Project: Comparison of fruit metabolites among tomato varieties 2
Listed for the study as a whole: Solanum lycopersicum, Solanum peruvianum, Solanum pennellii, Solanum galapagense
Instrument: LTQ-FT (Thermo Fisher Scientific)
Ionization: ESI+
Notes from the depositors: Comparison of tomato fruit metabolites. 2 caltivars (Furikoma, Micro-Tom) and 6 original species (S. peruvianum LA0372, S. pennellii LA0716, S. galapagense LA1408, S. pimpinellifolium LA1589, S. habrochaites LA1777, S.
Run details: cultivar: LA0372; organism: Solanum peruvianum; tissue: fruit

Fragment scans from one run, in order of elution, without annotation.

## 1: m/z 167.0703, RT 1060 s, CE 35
m/z        height %
---------------------
125.108    100.0

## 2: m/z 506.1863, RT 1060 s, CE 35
m/z        height %
---------------------
145.151    7.8
175.133    5.7
177.031    73.9
195.011    100.0
219.096    14.6
229.114    9.2
237.097    9.3
255.206    5.8
261.215    4.4
273.199    15.7
290.984    8.1
309.071    38.8
312.006    10.7
326.841    9.1
339.061    8.4
344.183    6.8
355.799    5.9
487.893    7.0

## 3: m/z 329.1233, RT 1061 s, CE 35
m/z        height %
---------------------
99.052     7.5
162.992    7.1
167.078    59.9
174.982    14.2
177.015    8.4
187.210    5.3
242.758    4.1
251.056    48.1
253.048    100.0
257.260    15.3
261.821    11.8
283.272    9.3
285.165    16.6
286.164    22.3
293.182    9.8
297.138    7.8
301.283    16.2
304.177    4.9
311.076    44.4
314.362    6.3
319.846    8.4

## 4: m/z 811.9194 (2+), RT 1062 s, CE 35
m/z        height %
---------------------
666.185    4.9
666.985    8.6
680.090    17.4
680.948    37.9
723.563    10.5
728.136    5.2
737.185    100.0
738.015    19.2
789.026    17.4
794.531    6.3
802.636    4.5
1067.510   5.3
1164.455   5.9
1165.514   10.2
1166.439   13.2
1223.551   5.5

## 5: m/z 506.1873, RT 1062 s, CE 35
m/z        height %
---------------------
175.132    4.7
177.173    67.2
195.113    100.0
219.066    9.9
229.134    9.3
236.829    12.3
255.156    8.3
273.076    8.4
309.001    39.7
311.981    14.1
326.211    11.5
326.916    10.2
339.186    8.8
400.928    4.1
448.108    4.9
470.161    4.4
488.280    13.9

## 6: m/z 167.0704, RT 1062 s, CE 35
m/z        height %
---------------------
125.094    100.0

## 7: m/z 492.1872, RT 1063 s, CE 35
m/z        height %
---------------------
162.971    17.5
177.129    5.7
193.121    8.7
275.177    9.8
280.151    8.7
291.919    5.8
297.044    13.3
297.906    13.3
315.943    8.8
318.211    11.3
328.087    18.7
329.132    22.7
330.267    44.4
343.233    9.8
348.383    5.7
352.989    8.6
357.392    6.4
362.169    5.3
369.230    4.9
370.873    4.8
373.686    7.7
384.664    28.4
385.452    4.8
392.105    16.2
392.854    4.9
394.662    8.8
410.656    8.3
432.870    21.2
444.059    7.3
446.078    16.3
464.813    5.2
466.938    8.4
474.132    100.0
475.004    10.0
479.159    9.6
482.751    6.4

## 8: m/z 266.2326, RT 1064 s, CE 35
m/z        height %
---------------------
166.159    20.3
167.126    23.7
174.057    5.7
201.917    61.5
203.122    5.1
215.841    4.6
222.114    42.8
223.112    11.3
238.053    97.1
249.197    15.6
250.983    6.9
258.291    100.0

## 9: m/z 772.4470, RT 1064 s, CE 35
m/z        height %
---------------------
592.403    23.4
754.350    100.0

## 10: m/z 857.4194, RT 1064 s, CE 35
m/z        height %
---------------------
293.122    5.0
474.249    5.3
695.338    100.0

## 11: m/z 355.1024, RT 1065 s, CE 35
m/z        height %
---------------------
145.123    4.1
163.045    100.0

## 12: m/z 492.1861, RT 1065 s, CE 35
m/z        height %
---------------------
146.185    5.6
175.206    5.8
195.014    18.3
206.814    5.2
216.223    12.8
216.882    6.3
247.102    5.9
280.118    14.7
285.256    5.3
293.897    12.9
315.107    7.4
324.903    15.1
328.306    27.3
329.081    11.3
330.197    76.4
336.359    6.1
347.897    6.0
372.073    6.2
374.299    14.4
387.091    11.7
392.068    23.6
400.069    11.1
402.303    14.9
403.378    10.5
421.719    18.3
423.966    13.6
438.156    10.0
442.349    17.4
446.127    15.0
456.357    12.8
457.329    9.1
459.174    8.2
460.054    10.3
464.178    31.9
474.156    100.0
474.943    6.8
